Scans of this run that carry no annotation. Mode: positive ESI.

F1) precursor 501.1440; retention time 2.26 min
mz: 69.043 | ab: 18
mz: 84.078 | ab: 23
mz: 97.032 | ab: 20
mz: 127.094 | ab: 23
mz: 137.081 | ab: 24
mz: 178.123 | ab: 15
mz: 194.085 | ab: 15
mz: 225.127 | ab: 16
mz: 226.064 | ab: 38
mz: 226.074 | ab: 42
mz: 231.051 | ab: 16
mz: 236.068 | ab: 16
mz: 239.109 | ab: 25
mz: 239.733 | ab: 21
mz: 244.075 | ab: 15
mz: 261.089 | ab: 23
mz: 277.040 | ab: 21
mz: 280.019 | ab: 21
mz: 296.116 | ab: 30
mz: 298.090 | ab: 49
mz: 299.094 | ab: 26
mz: 300.110 | ab: 18
mz: 301.035 | ab: 24
mz: 322.164 | ab: 20
mz: 351.132 | ab: 36
mz: 363.086 | ab: 20
mz: 367.085 | ab: 27
mz: 372.140 | ab: 25
mz: 395.208 | ab: 20
mz: 396.024 | ab: 16
mz: 417.195 | ab: 28
mz: 426.149 | ab: 22
mz: 429.157 | ab: 100
mz: 432.187 | ab: 23
mz: 440.177 | ab: 25
mz: 458.211 | ab: 29

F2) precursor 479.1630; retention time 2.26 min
mz: 84.048 | ab: 9
mz: 98.060 | ab: 10
mz: 126.059 | ab: 31
mz: 127.062 | ab: 6
mz: 138.054 | ab: 100
mz: 138.106 | ab: 6
mz: 144.068 | ab: 43
mz: 145.015 | ab: 7
mz: 168.054 | ab: 7
mz: 168.069 | ab: 38
mz: 173.057 | ab: 9
mz: 186.077 | ab: 41
mz: 191.069 | ab: 10
mz: 196.075 | ab: 6
mz: 204.092 | ab: 46
mz: 204.115 | ab: 8
mz: 206.089 | ab: 8
mz: 236.116 | ab: 8
mz: 241.018 | ab: 6
mz: 259.115 | ab: 16
mz: 260.089 | ab: 12
mz: 260.114 | ab: 10
mz: 261.126 | ab: 9
mz: 283.114 | ab: 6
mz: 299.072 | ab: 7
mz: 301.090 | ab: 11
mz: 302.143 | ab: 10
mz: 308.083 | ab: 7
mz: 314.134 | ab: 11
mz: 322.090 | ab: 7
mz: 331.997 | ab: 8
mz: 345.119 | ab: 9
mz: 391.032 | ab: 11
mz: 412.240 | ab: 7
mz: 444.153 | ab: 8
mz: 455.263 | ab: 6

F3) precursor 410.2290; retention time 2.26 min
mz: 97.043 | ab: 7
mz: 116.027 | ab: 12
mz: 127.047 | ab: 6
mz: 136.078 | ab: 8
mz: 139.084 | ab: 8
mz: 164.078 | ab: 6
mz: 206.089 | ab: 6
mz: 206.098 | ab: 7
mz: 213.045 | ab: 13
mz: 217.120 | ab: 12
mz: 223.103 | ab: 8
mz: 223.115 | ab: 7
mz: 235.109 | ab: 7
mz: 248.079 | ab: 7
mz: 249.088 | ab: 26
mz: 251.100 | ab: 10
mz: 265.020 | ab: 11
mz: 275.063 | ab: 6
mz: 277.080 | ab: 13
mz: 295.090 | ab: 84
mz: 302.082 | ab: 6
mz: 303.118 | ab: 9
mz: 304.120 | ab: 14
mz: 305.155 | ab: 9
mz: 320.209 | ab: 8
mz: 337.074 | ab: 6
mz: 340.175 | ab: 8
mz: 348.128 | ab: 7
mz: 350.121 | ab: 9
mz: 350.171 | ab: 10
mz: 351.162 | ab: 8
mz: 374.211 | ab: 7
mz: 374.244 | ab: 8
mz: 374.267 | ab: 6
mz: 392.261 | ab: 100
mz: 393.258 | ab: 23

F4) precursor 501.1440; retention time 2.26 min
mz: 103.045 | ab: 18
mz: 111.059 | ab: 12
mz: 135.086 | ab: 12
mz: 148.044 | ab: 15
mz: 172.077 | ab: 26
mz: 178.065 | ab: 8
mz: 195.094 | ab: 18
mz: 208.057 | ab: 7
mz: 228.079 | ab: 10
mz: 239.061 | ab: 17
mz: 253.155 | ab: 8
mz: 254.071 | ab: 10
mz: 261.128 | ab: 31
mz: 283.077 | ab: 9
mz: 297.083 | ab: 10
mz: 298.085 | ab: 82
mz: 299.123 | ab: 10
mz: 301.036 | ab: 8
mz: 309.069 | ab: 7
mz: 313.085 | ab: 9
mz: 315.192 | ab: 12
mz: 325.039 | ab: 7
mz: 334.056 | ab: 17
mz: 345.170 | ab: 8
mz: 350.137 | ab: 9
mz: 351.099 | ab: 12
mz: 364.157 | ab: 8
mz: 367.041 | ab: 8
mz: 374.094 | ab: 10
mz: 378.055 | ab: 7
mz: 385.041 | ab: 9
mz: 389.466 | ab: 13
mz: 411.147 | ab: 13
mz: 429.153 | ab: 100
mz: 465.065 | ab: 15
mz: 484.206 | ab: 19

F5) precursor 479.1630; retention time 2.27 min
mz: 97.042 | ab: 5
mz: 99.046 | ab: 5
mz: 109.030 | ab: 5
mz: 120.084 | ab: 5
mz: 126.055 | ab: 20
mz: 138.057 | ab: 100
mz: 139.056 | ab: 8
mz: 140.033 | ab: 13
mz: 144.068 | ab: 19
mz: 154.066 | ab: 4
mz: 165.014 | ab: 7
mz: 168.066 | ab: 32
mz: 168.081 | ab: 5
mz: 172.075 | ab: 5
mz: 186.071 | ab: 8
mz: 186.082 | ab: 10
mz: 189.053 | ab: 6
mz: 199.072 | ab: 4
mz: 203.064 | ab: 10
mz: 204.085 | ab: 31
mz: 204.097 | ab: 19
mz: 208.070 | ab: 4
mz: 215.041 | ab: 4
mz: 216.094 | ab: 6
mz: 226.085 | ab: 5
mz: 265.115 | ab: 6
mz: 279.079 | ab: 6
mz: 283.074 | ab: 5
mz: 307.094 | ab: 6
mz: 317.128 | ab: 9
mz: 343.127 | ab: 6
mz: 347.080 | ab: 5
mz: 358.675 | ab: 4
mz: 365.112 | ab: 4
mz: 422.194 | ab: 7
mz: 461.276 | ab: 4

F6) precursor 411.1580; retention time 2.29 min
mz: 72.080 | ab: 4
mz: 139.078 | ab: 12
mz: 139.085 | ab: 15
mz: 139.092 | ab: 7
mz: 140.026 | ab: 4
mz: 140.091 | ab: 4
mz: 140.097 | ab: 10
mz: 140.126 | ab: 4
mz: 155.121 | ab: 6
mz: 187.116 | ab: 8
mz: 213.133 | ab: 4
mz: 223.099 | ab: 11
mz: 223.113 | ab: 16
mz: 224.113 | ab: 5
mz: 249.080 | ab: 5
mz: 249.095 | ab: 4
mz: 251.101 | ab: 4
mz: 253.069 | ab: 6
mz: 253.087 | ab: 8
mz: 259.940 | ab: 4
mz: 267.090 | ab: 5
mz: 277.079 | ab: 23
mz: 292.119 | ab: 4
mz: 295.091 | ab: 100
mz: 296.095 | ab: 7
mz: 301.042 | ab: 4
mz: 306.169 | ab: 18
mz: 306.189 | ab: 6
mz: 341.217 | ab: 4
mz: 352.268 | ab: 4
mz: 358.245 | ab: 7
mz: 375.250 | ab: 5
mz: 376.264 | ab: 28
mz: 393.242 | ab: 5
mz: 394.271 | ab: 38
mz: 395.260 | ab: 9

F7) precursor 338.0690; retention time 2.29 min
mz: 111.055 | ab: 16
mz: 112.045 | ab: 20
mz: 119.049 | ab: 9
mz: 122.062 | ab: 10
mz: 138.062 | ab: 12
mz: 149.019 | ab: 33
mz: 149.029 | ab: 24
mz: 150.030 | ab: 11
mz: 155.042 | ab: 9
mz: 160.097 | ab: 9
mz: 164.074 | ab: 19
mz: 171.077 | ab: 21
mz: 172.067 | ab: 24
mz: 172.073 | ab: 14
mz: 192.926 | ab: 14
mz: 204.050 | ab: 8
mz: 206.085 | ab: 9
mz: 209.109 | ab: 12
mz: 223.021 | ab: 10
mz: 235.114 | ab: 12
mz: 237.085 | ab: 12
mz: 242.039 | ab: 100
mz: 242.051 | ab: 71
mz: 243.041 | ab: 14
mz: 243.055 | ab: 11
mz: 247.028 | ab: 9
mz: 254.099 | ab: 19
mz: 260.050 | ab: 56
mz: 260.063 | ab: 53
mz: 261.065 | ab: 13
mz: 278.062 | ab: 9
mz: 279.160 | ab: 13
mz: 279.180 | ab: 10
mz: 282.154 | ab: 8
mz: 295.179 | ab: 13
mz: 321.143 | ab: 31

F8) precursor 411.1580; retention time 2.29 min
mz: 136.068 | ab: 6
mz: 139.084 | ab: 35
mz: 140.088 | ab: 10
mz: 154.121 | ab: 5
mz: 155.120 | ab: 10
mz: 181.088 | ab: 6
mz: 181.095 | ab: 6
mz: 223.106 | ab: 49
mz: 224.093 | ab: 6
mz: 224.111 | ab: 7
mz: 235.031 | ab: 7
mz: 249.085 | ab: 25
mz: 253.081 | ab: 30
mz: 254.089 | ab: 4
mz: 266.118 | ab: 4
mz: 277.078 | ab: 26
mz: 277.092 | ab: 15
mz: 288.162 | ab: 4
mz: 295.090 | ab: 100
mz: 296.096 | ab: 25
mz: 306.178 | ab: 17
mz: 323.199 | ab: 9
mz: 326.035 | ab: 4
mz: 332.271 | ab: 7
mz: 335.127 | ab: 4
mz: 352.195 | ab: 6
mz: 358.258 | ab: 5
mz: 366.115 | ab: 8
mz: 376.251 | ab: 19
mz: 376.268 | ab: 15
mz: 393.258 | ab: 7
mz: 394.260 | ab: 26
mz: 394.280 | ab: 29
mz: 395.253 | ab: 18
mz: 395.266 | ab: 11
mz: 409.020 | ab: 4

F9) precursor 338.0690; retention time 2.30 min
mz: 94.076 | ab: 8
mz: 95.063 | ab: 7
mz: 110.076 | ab: 9
mz: 115.054 | ab: 6
mz: 116.070 | ab: 6
mz: 120.079 | ab: 17
mz: 120.091 | ab: 9
mz: 124.070 | ab: 10
mz: 128.068 | ab: 8
mz: 130.043 | ab: 6
mz: 135.097 | ab: 7
mz: 138.089 | ab: 12
mz: 139.076 | ab: 9
mz: 147.049 | ab: 12
mz: 149.024 | ab: 15
mz: 149.037 | ab: 6
mz: 150.047 | ab: 6
mz: 163.039 | ab: 7
mz: 164.072 | ab: 14
mz: 172.069 | ab: 11
mz: 188.032 | ab: 6
mz: 230.051 | ab: 9
mz: 231.071 | ab: 6
mz: 232.153 | ab: 6
mz: 242.046 | ab: 100
mz: 249.083 | ab: 10
mz: 249.105 | ab: 10
mz: 260.056 | ab: 34
mz: 260.069 | ab: 16
mz: 278.071 | ab: 7
mz: 284.073 | ab: 9
mz: 292.106 | ab: 6
mz: 303.129 | ab: 8
mz: 304.114 | ab: 8
mz: 315.207 | ab: 6
mz: 321.143 | ab: 13

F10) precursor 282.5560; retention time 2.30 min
mz: 86.024 | ab: 14
mz: 91.055 | ab: 14
mz: 121.026 | ab: 13
mz: 122.057 | ab: 20
mz: 123.080 | ab: 27
mz: 130.067 | ab: 15
mz: 131.087 | ab: 13
mz: 134.097 | ab: 15
mz: 145.074 | ab: 31
mz: 157.085 | ab: 22
mz: 157.094 | ab: 14
mz: 159.060 | ab: 14
mz: 168.074 | ab: 18
mz: 174.053 | ab: 14
mz: 175.090 | ab: 16
mz: 178.134 | ab: 13
mz: 183.065 | ab: 19
mz: 184.067 | ab: 24
mz: 189.115 | ab: 18
mz: 199.082 | ab: 27
mz: 208.086 | ab: 17
mz: 212.092 | ab: 13
mz: 223.777 | ab: 16
mz: 237.064 | ab: 18
mz: 237.128 | ab: 13
mz: 237.142 | ab: 14
mz: 239.085 | ab: 22
mz: 249.062 | ab: 18
mz: 254.093 | ab: 17
mz: 255.077 | ab: 38
mz: 255.091 | ab: 13
mz: 261.087 | ab: 21
mz: 266.121 | ab: 13
mz: 267.077 | ab: 100
mz: 268.084 | ab: 25
mz: 269.092 | ab: 13

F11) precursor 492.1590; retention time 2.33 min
mz: 104.115 | ab: 7
mz: 114.056 | ab: 7
mz: 132.109 | ab: 6
mz: 195.032 | ab: 5
mz: 215.030 | ab: 5
mz: 226.113 | ab: 11
mz: 229.121 | ab: 5
mz: 231.078 | ab: 5
mz: 237.083 | ab: 6
mz: 249.099 | ab: 9
mz: 258.081 | ab: 10
mz: 260.106 | ab: 100
mz: 261.110 | ab: 15
mz: 267.100 | ab: 5
mz: 269.030 | ab: 6
mz: 282.042 | ab: 8
mz: 286.083 | ab: 42
mz: 286.104 | ab: 11
mz: 292.168 | ab: 6
mz: 300.171 | ab: 6
mz: 330.092 | ab: 9
mz: 331.108 | ab: 9
mz: 357.832 | ab: 8
mz: 359.104 | ab: 5
mz: 361.118 | ab: 5
mz: 372.136 | ab: 5
mz: 376.095 | ab: 5
mz: 376.188 | ab: 9
mz: 388.155 | ab: 5
mz: 407.154 | ab: 9
mz: 407.168 | ab: 22
mz: 415.146 | ab: 9
mz: 432.164 | ab: 7
mz: 432.186 | ab: 5
mz: 433.161 | ab: 7
mz: 474.278 | ab: 8

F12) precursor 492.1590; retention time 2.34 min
mz: 105.074 | ab: 5
mz: 143.067 | ab: 5
mz: 148.075 | ab: 5
mz: 151.043 | ab: 6
mz: 190.988 | ab: 4
mz: 199.066 | ab: 4
mz: 205.063 | ab: 5
mz: 257.084 | ab: 4
mz: 260.104 | ab: 100
mz: 261.108 | ab: 16
mz: 261.133 | ab: 4
mz: 262.056 | ab: 5
mz: 265.968 | ab: 4
mz: 269.082 | ab: 7
mz: 278.109 | ab: 4
mz: 278.875 | ab: 5
mz: 286.088 | ab: 25
mz: 287.031 | ab: 5
mz: 297.078 | ab: 5
mz: 299.049 | ab: 4
mz: 301.101 | ab: 4
mz: 303.099 | ab: 6
mz: 323.056 | ab: 7
mz: 324.107 | ab: 4
mz: 330.099 | ab: 6
mz: 332.114 | ab: 5
mz: 333.098 | ab: 5
mz: 341.143 | ab: 8
mz: 378.113 | ab: 4
mz: 388.895 | ab: 5
mz: 389.136 | ab: 5
mz: 394.152 | ab: 7
mz: 395.145 | ab: 5
mz: 407.165 | ab: 19
mz: 407.184 | ab: 8
mz: 408.155 | ab: 6

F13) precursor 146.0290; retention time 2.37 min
mz: 50.016 | ab: 7
mz: 74.013 | ab: 9
mz: 77.016 | ab: 5
mz: 82.042 | ab: 7
mz: 91.055 | ab: 100
mz: 92.049 | ab: 12
mz: 92.058 | ab: 12
mz: 101.040 | ab: 6
mz: 102.031 | ab: 6
mz: 103.055 | ab: 20
mz: 117.055 | ab: 34
mz: 117.061 | ab: 23
mz: 118.058 | ab: 11
mz: 118.067 | ab: 48
mz: 119.058 | ab: 11
mz: 119.068 | ab: 11
mz: 127.921 | ab: 5
mz: 128.048 | ab: 60
mz: 129.062 | ab: 17
mz: 130.065 | ab: 11
mz: 131.064 | ab: 5
mz: 131.073 | ab: 11
mz: 144.076 | ab: 7

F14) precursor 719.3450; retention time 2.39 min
mz: 100.114 | ab: 28
mz: 166.085 | ab: 20
mz: 201.063 | ab: 24
mz: 201.126 | ab: 32
mz: 275.174 | ab: 93
mz: 345.031 | ab: 23
mz: 347.173 | ab: 23
mz: 361.011 | ab: 19
mz: 369.178 | ab: 24
mz: 371.056 | ab: 22
mz: 377.199 | ab: 37
mz: 388.194 | ab: 19
mz: 388.259 | ab: 100
mz: 389.262 | ab: 31
mz: 427.110 | ab: 27
mz: 456.978 | ab: 21
mz: 496.090 | ab: 20
mz: 498.082 | ab: 36
mz: 515.174 | ab: 25
mz: 518.555 | ab: 23
mz: 520.086 | ab: 25
mz: 543.117 | ab: 20
mz: 549.260 | ab: 21
mz: 553.179 | ab: 29
mz: 555.230 | ab: 22
mz: 557.061 | ab: 20
mz: 560.586 | ab: 20
mz: 577.995 | ab: 22
mz: 604.337 | ab: 42
mz: 605.344 | ab: 21
mz: 621.134 | ab: 37
mz: 660.274 | ab: 19
mz: 661.246 | ab: 20
mz: 675.146 | ab: 37
mz: 702.121 | ab: 19
mz: 702.318 | ab: 35

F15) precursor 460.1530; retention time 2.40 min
mz: 73.042 | ab: 14
mz: 105.113 | ab: 11
mz: 124.048 | ab: 8
mz: 124.058 | ab: 12
mz: 136.069 | ab: 15
mz: 150.081 | ab: 9
mz: 154.062 | ab: 12
mz: 176.114 | ab: 15
mz: 179.107 | ab: 8
mz: 206.125 | ab: 8
mz: 208.102 | ab: 8
mz: 212.167 | ab: 8
mz: 215.134 | ab: 16
mz: 224.059 | ab: 10
mz: 224.104 | ab: 12
mz: 236.093 | ab: 8
mz: 238.086 | ab: 8
mz: 243.146 | ab: 10
mz: 246.106 | ab: 9
mz: 264.127 | ab: 43
mz: 274.036 | ab: 12
mz: 279.145 | ab: 12
mz: 280.109 | ab: 9
mz: 280.153 | ab: 9
mz: 292.118 | ab: 100
mz: 310.124 | ab: 27
mz: 310.137 | ab: 30
mz: 311.123 | ab: 12
mz: 311.134 | ab: 36
mz: 313.102 | ab: 34
mz: 313.117 | ab: 22
mz: 324.166 | ab: 10
mz: 327.181 | ab: 11
mz: 340.128 | ab: 8
mz: 345.170 | ab: 18
mz: 400.153 | ab: 9

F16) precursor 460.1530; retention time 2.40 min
mz: 95.026 | ab: 8
mz: 120.084 | ab: 16
mz: 128.101 | ab: 8
mz: 130.070 | ab: 9
mz: 147.053 | ab: 10
mz: 147.072 | ab: 13
mz: 149.079 | ab: 8
mz: 157.136 | ab: 14
mz: 165.074 | ab: 9
mz: 175.082 | ab: 20
mz: 188.080 | ab: 8
mz: 198.097 | ab: 8
mz: 198.109 | ab: 13
mz: 206.092 | ab: 10
mz: 208.088 | ab: 8
mz: 215.141 | ab: 24
mz: 231.098 | ab: 9
mz: 238.118 | ab: 8
mz: 241.099 | ab: 19
mz: 264.085 | ab: 8
mz: 264.121 | ab: 9
mz: 264.130 | ab: 12
mz: 265.100 | ab: 7
mz: 268.082 | ab: 8
mz: 276.104 | ab: 23
mz: 277.101 | ab: 14
mz: 280.159 | ab: 16
mz: 282.137 | ab: 13
mz: 292.119 | ab: 56
mz: 299.162 | ab: 7
mz: 310.121 | ab: 29
mz: 310.132 | ab: 100
mz: 313.101 | ab: 37
mz: 313.113 | ab: 14
mz: 314.109 | ab: 8
mz: 329.187 | ab: 7

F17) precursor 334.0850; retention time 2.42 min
mz: 110.065 | ab: 21
mz: 112.094 | ab: 11
mz: 123.095 | ab: 9
mz: 127.058 | ab: 20
mz: 136.053 | ab: 20
mz: 152.078 | ab: 12
mz: 157.099 | ab: 11
mz: 172.072 | ab: 11
mz: 182.163 | ab: 13
mz: 188.071 | ab: 23
mz: 193.996 | ab: 11
mz: 194.061 | ab: 16
mz: 195.081 | ab: 14
mz: 202.066 | ab: 58
mz: 202.076 | ab: 100
mz: 215.057 | ab: 10
mz: 217.072 | ab: 13
mz: 218.128 | ab: 63
mz: 218.145 | ab: 12
mz: 227.130 | ab: 17
mz: 242.075 | ab: 17
mz: 246.100 | ab: 10
mz: 246.166 | ab: 9
mz: 251.054 | ab: 10
mz: 254.026 | ab: 9
mz: 258.139 | ab: 19
mz: 260.108 | ab: 17
mz: 260.131 | ab: 12
mz: 275.052 | ab: 11
mz: 288.079 | ab: 11
mz: 288.151 | ab: 10
mz: 289.040 | ab: 10
mz: 289.123 | ab: 24
mz: 298.168 | ab: 10
mz: 299.111 | ab: 16
mz: 306.064 | ab: 15

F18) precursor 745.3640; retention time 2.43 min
mz: 140.073 | ab: 1
mz: 149.081 | ab: 2
mz: 194.053 | ab: 1
mz: 226.145 | ab: 1
mz: 323.126 | ab: 1
mz: 355.180 | ab: 1
mz: 414.202 | ab: 1
mz: 415.174 | ab: 2
mz: 417.054 | ab: 1
mz: 457.962 | ab: 1
mz: 467.059 | ab: 1
mz: 478.250 | ab: 1
mz: 480.195 | ab: 2
mz: 480.223 | ab: 2
mz: 481.222 | ab: 2
mz: 498.226 | ab: 2
mz: 513.186 | ab: 1
mz: 528.997 | ab: 1
mz: 530.286 | ab: 1
mz: 561.322 | ab: 2
mz: 583.225 | ab: 1
mz: 590.310 | ab: 2
mz: 598.242 | ab: 1
mz: 599.354 | ab: 2
mz: 609.309 | ab: 1
mz: 619.046 | ab: 1
mz: 623.715 | ab: 1
mz: 629.878 | ab: 2
mz: 630.126 | ab: 2
mz: 645.263 | ab: 2
mz: 646.795 | ab: 2
mz: 648.160 | ab: 2
mz: 703.268 | ab: 1
mz: 728.258 | ab: 1
mz: 729.306 | ab: 2
mz: 745.374 | ab: 100

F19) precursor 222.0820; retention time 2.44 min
mz: 91.056 | ab: 100
mz: 103.051 | ab: 8
mz: 103.056 | ab: 5
mz: 117.056 | ab: 5
mz: 117.071 | ab: 10
mz: 118.067 | ab: 51
mz: 119.073 | ab: 22
mz: 120.050 | ab: 4
mz: 120.078 | ab: 24
mz: 120.085 | ab: 18
mz: 124.041 | ab: 4
mz: 125.062 | ab: 5
mz: 134.097 | ab: 7
mz: 134.107 | ab: 4
mz: 134.949 | ab: 4
mz: 143.068 | ab: 5
mz: 143.074 | ab: 6
mz: 146.111 | ab: 4
mz: 149.020 | ab: 3
mz: 152.123 | ab: 3
mz: 158.100 | ab: 14
mz: 162.127 | ab: 4
mz: 163.091 | ab: 5
mz: 163.105 | ab: 5
mz: 164.073 | ab: 4
mz: 164.113 | ab: 3
mz: 176.111 | ab: 9
mz: 176.146 | ab: 3
mz: 177.100 | ab: 3
mz: 178.080 | ab: 5
mz: 194.073 | ab: 10
mz: 195.058 | ab: 3
mz: 195.071 | ab: 4
mz: 204.064 | ab: 8
mz: 205.004 | ab: 3
mz: 205.019 | ab: 5

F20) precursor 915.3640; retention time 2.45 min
mz: 162.080 | ab: 14
mz: 180.083 | ab: 6
mz: 180.093 | ab: 8
mz: 181.074 | ab: 4
mz: 276.109 | ab: 17
mz: 278.115 | ab: 3
mz: 294.111 | ab: 4
mz: 323.106 | ab: 4
mz: 338.137 | ab: 9
mz: 347.145 | ab: 15
mz: 405.941 | ab: 3
mz: 429.044 | ab: 4
mz: 437.179 | ab: 62
mz: 438.175 | ab: 4
mz: 442.754 | ab: 3
mz: 455.183 | ab: 9
mz: 481.205 | ab: 7
mz: 484.152 | ab: 4
mz: 512.200 | ab: 4
mz: 523.079 | ab: 4
mz: 538.146 | ab: 6
mz: 547.195 | ab: 6
mz: 549.621 | ab: 5
mz: 622.261 | ab: 4
mz: 627.144 | ab: 4
mz: 629.141 | ab: 4
mz: 640.251 | ab: 100
mz: 641.266 | ab: 28
mz: 642.255 | ab: 3
mz: 663.078 | ab: 3
mz: 705.186 | ab: 3
mz: 763.113 | ab: 3
mz: 825.276 | ab: 4
mz: 879.213 | ab: 6
mz: 899.182 | ab: 5
mz: 907.763 | ab: 5

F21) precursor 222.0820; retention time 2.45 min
mz: 79.054 | ab: 5
mz: 87.045 | ab: 4
mz: 91.055 | ab: 100
mz: 92.056 | ab: 5
mz: 95.976 | ab: 4
mz: 103.048 | ab: 6
mz: 103.057 | ab: 4
mz: 104.051 | ab: 3
mz: 105.078 | ab: 5
mz: 117.072 | ab: 10
mz: 118.063 | ab: 53
mz: 118.071 | ab: 19
mz: 119.074 | ab: 19
mz: 120.081 | ab: 26
mz: 121.082 | ab: 4
mz: 122.052 | ab: 4
mz: 131.070 | ab: 4
mz: 134.098 | ab: 6
mz: 135.095 | ab: 4
mz: 146.091 | ab: 4
mz: 152.058 | ab: 10
mz: 154.062 | ab: 5
mz: 158.099 | ab: 26
mz: 159.106 | ab: 4
mz: 163.111 | ab: 5
mz: 164.028 | ab: 4
mz: 164.069 | ab: 4
mz: 164.074 | ab: 10
mz: 166.068 | ab: 7
mz: 167.073 | ab: 7
mz: 176.105 | ab: 10
mz: 194.071 | ab: 10
mz: 204.057 | ab: 6
mz: 205.012 | ab: 8
mz: 207.075 | ab: 5
mz: 222.082 | ab: 4

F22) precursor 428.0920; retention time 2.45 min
mz: 86.060 | ab: 26
mz: 112.113 | ab: 45
mz: 126.980 | ab: 52
mz: 129.110 | ab: 34
mz: 135.097 | ab: 38
mz: 155.124 | ab: 49
mz: 175.070 | ab: 33
mz: 195.099 | ab: 57
mz: 209.084 | ab: 26
mz: 236.090 | ab: 63
mz: 242.078 | ab: 29
mz: 254.092 | ab: 26
mz: 254.101 | ab: 28
mz: 264.081 | ab: 25
mz: 266.169 | ab: 49
mz: 269.101 | ab: 77
mz: 282.081 | ab: 43
mz: 282.091 | ab: 39
mz: 283.099 | ab: 32
mz: 285.075 | ab: 25
mz: 294.052 | ab: 27
mz: 295.086 | ab: 25
mz: 307.084 | ab: 35
mz: 308.070 | ab: 27
mz: 311.071 | ab: 25
mz: 313.079 | ab: 86
mz: 325.092 | ab: 27
mz: 326.102 | ab: 55
mz: 331.187 | ab: 37
mz: 341.194 | ab: 31
mz: 354.287 | ab: 64
mz: 374.236 | ab: 26
mz: 393.277 | ab: 35
mz: 410.226 | ab: 25
mz: 410.245 | ab: 40
mz: 410.265 | ab: 100

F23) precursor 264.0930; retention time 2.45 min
mz: 81.078 | ab: 25
mz: 104.108 | ab: 21
mz: 107.076 | ab: 17
mz: 108.080 | ab: 38
mz: 115.056 | ab: 15
mz: 115.063 | ab: 31
mz: 120.088 | ab: 43
mz: 123.082 | ab: 20
mz: 123.105 | ab: 19
mz: 125.007 | ab: 31
mz: 129.069 | ab: 58
mz: 133.037 | ab: 16
mz: 136.041 | ab: 15
mz: 138.051 | ab: 24
mz: 138.094 | ab: 15
mz: 157.069 | ab: 27
mz: 163.089 | ab: 15
mz: 166.031 | ab: 17
mz: 167.083 | ab: 43
mz: 170.016 | ab: 34
mz: 173.106 | ab: 17
mz: 174.068 | ab: 16
mz: 175.057 | ab: 20
mz: 175.093 | ab: 16
mz: 176.081 | ab: 17
mz: 180.096 | ab: 19
mz: 182.048 | ab: 100
mz: 182.078 | ab: 22
mz: 201.062 | ab: 18
mz: 204.143 | ab: 28
mz: 205.149 | ab: 21
mz: 206.120 | ab: 17
mz: 211.083 | ab: 27
mz: 221.104 | ab: 19
mz: 223.104 | ab: 19
mz: 228.142 | ab: 24

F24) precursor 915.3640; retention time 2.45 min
mz: 137.030 | ab: 5
mz: 138.056 | ab: 11
mz: 162.072 | ab: 17
mz: 175.071 | ab: 4
mz: 186.073 | ab: 9
mz: 204.089 | ab: 17
mz: 266.118 | ab: 5
mz: 276.113 | ab: 31
mz: 277.098 | ab: 5
mz: 296.839 | ab: 5
mz: 327.164 | ab: 6
mz: 328.005 | ab: 6
mz: 343.150 | ab: 5
mz: 381.106 | ab: 5
mz: 381.182 | ab: 6
mz: 436.963 | ab: 5
mz: 437.175 | ab: 30
mz: 437.195 | ab: 34
mz: 438.192 | ab: 27
mz: 455.188 | ab: 6
mz: 487.045 | ab: 10
mz: 522.259 | ab: 5
mz: 525.130 | ab: 5
mz: 557.240 | ab: 5
mz: 598.184 | ab: 5
mz: 617.170 | ab: 5
mz: 640.257 | ab: 100
mz: 640.286 | ab: 18
mz: 640.344 | ab: 6
mz: 641.263 | ab: 26
mz: 642.268 | ab: 5
mz: 648.175 | ab: 5
mz: 733.191 | ab: 7
mz: 738.098 | ab: 6
mz: 806.815 | ab: 5
mz: 856.220 | ab: 6

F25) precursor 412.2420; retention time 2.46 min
mz: 72.078 | ab: 6
mz: 112.083 | ab: 6
mz: 112.109 | ab: 7
mz: 120.064 | ab: 8
mz: 136.059 | ab: 62
mz: 136.069 | ab: 59
mz: 155.045 | ab: 7
mz: 155.054 | ab: 9
mz: 162.041 | ab: 100
mz: 165.100 | ab: 7
mz: 182.117 | ab: 7
mz: 185.104 | ab: 6
mz: 194.061 | ab: 6
mz: 195.122 | ab: 6
mz: 211.101 | ab: 6
mz: 221.173 | ab: 6
mz: 236.167 | ab: 9
mz: 237.125 | ab: 11
mz: 238.159 | ab: 7
mz: 256.069 | ab: 6
mz: 263.197 | ab: 8
mz: 279.146 | ab: 22
mz: 279.157 | ab: 13
mz: 281.101 | ab: 60
mz: 288.172 | ab: 7
mz: 306.174 | ab: 7
mz: 309.166 | ab: 8
mz: 335.141 | ab: 8
mz: 342.153 | ab: 8
mz: 358.252 | ab: 29
mz: 359.252 | ab: 7
mz: 376.260 | ab: 67
mz: 377.261 | ab: 13
mz: 394.272 | ab: 67
mz: 394.288 | ab: 22
mz: 395.274 | ab: 8

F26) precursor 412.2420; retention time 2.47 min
mz: 102.057 | ab: 4
mz: 112.083 | ab: 5
mz: 112.114 | ab: 4
mz: 120.067 | ab: 10
mz: 129.141 | ab: 4
mz: 136.063 | ab: 100
mz: 162.042 | ab: 63
mz: 180.049 | ab: 4
mz: 184.071 | ab: 4
mz: 193.133 | ab: 3
mz: 196.074 | ab: 3
mz: 236.157 | ab: 5
mz: 236.166 | ab: 3
mz: 237.131 | ab: 6
mz: 243.025 | ab: 5
mz: 244.172 | ab: 3
mz: 244.185 | ab: 7
mz: 248.040 | ab: 4
mz: 250.170 | ab: 4
mz: 251.138 | ab: 3
mz: 279.140 | ab: 11
mz: 279.154 | ab: 5
mz: 281.095 | ab: 6
mz: 287.189 | ab: 4
mz: 288.164 | ab: 12
mz: 324.268 | ab: 3
mz: 325.183 | ab: 3
mz: 339.253 | ab: 3
mz: 343.083 | ab: 4
mz: 353.151 | ab: 4
mz: 358.257 | ab: 5
mz: 376.266 | ab: 33
mz: 377.272 | ab: 7
mz: 394.271 | ab: 20
mz: 395.252 | ab: 3
mz: 395.270 | ab: 6

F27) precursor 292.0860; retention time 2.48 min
mz: 95.065 | ab: 2
mz: 117.046 | ab: 3
mz: 121.030 | ab: 2
mz: 121.036 | ab: 2
mz: 131.069 | ab: 3
mz: 143.095 | ab: 1
mz: 144.064 | ab: 2
mz: 148.053 | ab: 2
mz: 148.062 | ab: 2
mz: 150.089 | ab: 2
mz: 150.094 | ab: 2
mz: 152.117 | ab: 2
mz: 153.067 | ab: 2
mz: 154.125 | ab: 11
mz: 160.082 | ab: 2
mz: 165.060 | ab: 2
mz: 172.049 | ab: 2
mz: 172.058 | ab: 3
mz: 176.108 | ab: 2
mz: 184.078 | ab: 3
mz: 189.077 | ab: 9
mz: 189.087 | ab: 2
mz: 203.064 | ab: 5
mz: 210.079 | ab: 4
mz: 215.056 | ab: 100
mz: 216.058 | ab: 6
mz: 216.068 | ab: 2
mz: 221.066 | ab: 1
mz: 229.136 | ab: 2
mz: 230.020 | ab: 1
mz: 232.079 | ab: 4
mz: 232.093 | ab: 3
mz: 233.128 | ab: 3
mz: 259.071 | ab: 2
mz: 275.125 | ab: 2
mz: 275.143 | ab: 2

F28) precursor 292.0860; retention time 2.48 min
mz: 81.044 | ab: 3
mz: 91.054 | ab: 4
mz: 91.062 | ab: 4
mz: 98.990 | ab: 3
mz: 110.036 | ab: 4
mz: 117.068 | ab: 5
mz: 120.083 | ab: 7
mz: 123.053 | ab: 4
mz: 131.070 | ab: 6
mz: 137.099 | ab: 5
mz: 146.065 | ab: 8
mz: 149.039 | ab: 5
mz: 151.100 | ab: 7
mz: 152.107 | ab: 4
mz: 154.098 | ab: 5
mz: 154.115 | ab: 5
mz: 154.124 | ab: 10
mz: 154.132 | ab: 26
mz: 167.093 | ab: 6
mz: 172.132 | ab: 5
mz: 185.131 | ab: 7
mz: 189.083 | ab: 20
mz: 190.085 | ab: 6
mz: 204.022 | ab: 4
mz: 210.068 | ab: 4
mz: 210.078 | ab: 6
mz: 212.082 | ab: 4
mz: 215.057 | ab: 100
mz: 216.064 | ab: 15
mz: 227.191 | ab: 3
mz: 228.095 | ab: 5
mz: 228.161 | ab: 5
mz: 232.084 | ab: 13
mz: 233.125 | ab: 5
mz: 238.115 | ab: 7
mz: 274.100 | ab: 6

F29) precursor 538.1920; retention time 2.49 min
mz: 129.104 | ab: 12
mz: 156.080 | ab: 17
mz: 174.029 | ab: 17
mz: 179.057 | ab: 12
mz: 186.079 | ab: 14
mz: 198.130 | ab: 17
mz: 200.077 | ab: 14
mz: 204.964 | ab: 17
mz: 227.011 | ab: 14
mz: 249.094 | ab: 13
mz: 252.098 | ab: 24
mz: 256.103 | ab: 18
mz: 262.113 | ab: 17
mz: 276.062 | ab: 17
mz: 286.075 | ab: 14
mz: 298.145 | ab: 22
mz: 301.067 | ab: 28
mz: 308.131 | ab: 73
mz: 308.172 | ab: 12
mz: 317.157 | ab: 22
mz: 318.115 | ab: 14
mz: 334.162 | ab: 22
mz: 351.061 | ab: 17
mz: 371.096 | ab: 21
mz: 377.088 | ab: 19
mz: 378.215 | ab: 14
mz: 385.080 | ab: 13
mz: 391.159 | ab: 71
mz: 394.216 | ab: 12
mz: 404.141 | ab: 12
mz: 409.162 | ab: 45
mz: 409.182 | ab: 100
mz: 410.177 | ab: 16
mz: 443.149 | ab: 12
mz: 449.165 | ab: 23
mz: 466.247 | ab: 18

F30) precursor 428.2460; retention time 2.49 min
mz: 95.026 | ab: 43
mz: 142.056 | ab: 42
mz: 142.093 | ab: 50
mz: 159.071 | ab: 37
mz: 162.021 | ab: 32
mz: 164.100 | ab: 35
mz: 168.141 | ab: 39
mz: 172.074 | ab: 54
mz: 211.132 | ab: 40
mz: 217.016 | ab: 33
mz: 241.076 | ab: 57
mz: 242.223 | ab: 52
mz: 253.150 | ab: 39
mz: 254.094 | ab: 53
mz: 254.107 | ab: 44
mz: 256.076 | ab: 33
mz: 269.074 | ab: 34
mz: 278.123 | ab: 31
mz: 279.084 | ab: 56
mz: 282.077 | ab: 43
mz: 282.087 | ab: 46
mz: 310.138 | ab: 43
mz: 318.191 | ab: 65
mz: 327.033 | ab: 41
mz: 331.150 | ab: 44
mz: 339.204 | ab: 56
mz: 340.263 | ab: 39
mz: 354.190 | ab: 37
mz: 355.192 | ab: 35
mz: 355.218 | ab: 57
mz: 366.101 | ab: 32
mz: 369.031 | ab: 36
mz: 374.253 | ab: 100
mz: 410.264 | ab: 40
mz: 411.240 | ab: 62
mz: 411.257 | ab: 37

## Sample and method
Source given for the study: cover crops
Study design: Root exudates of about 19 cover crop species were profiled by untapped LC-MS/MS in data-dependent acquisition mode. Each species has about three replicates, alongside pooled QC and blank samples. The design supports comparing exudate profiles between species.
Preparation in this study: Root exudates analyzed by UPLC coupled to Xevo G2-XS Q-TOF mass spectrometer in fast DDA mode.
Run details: material: root exudate
Title: CoverCrop RootExudates LCMS/MS DDA
Accession: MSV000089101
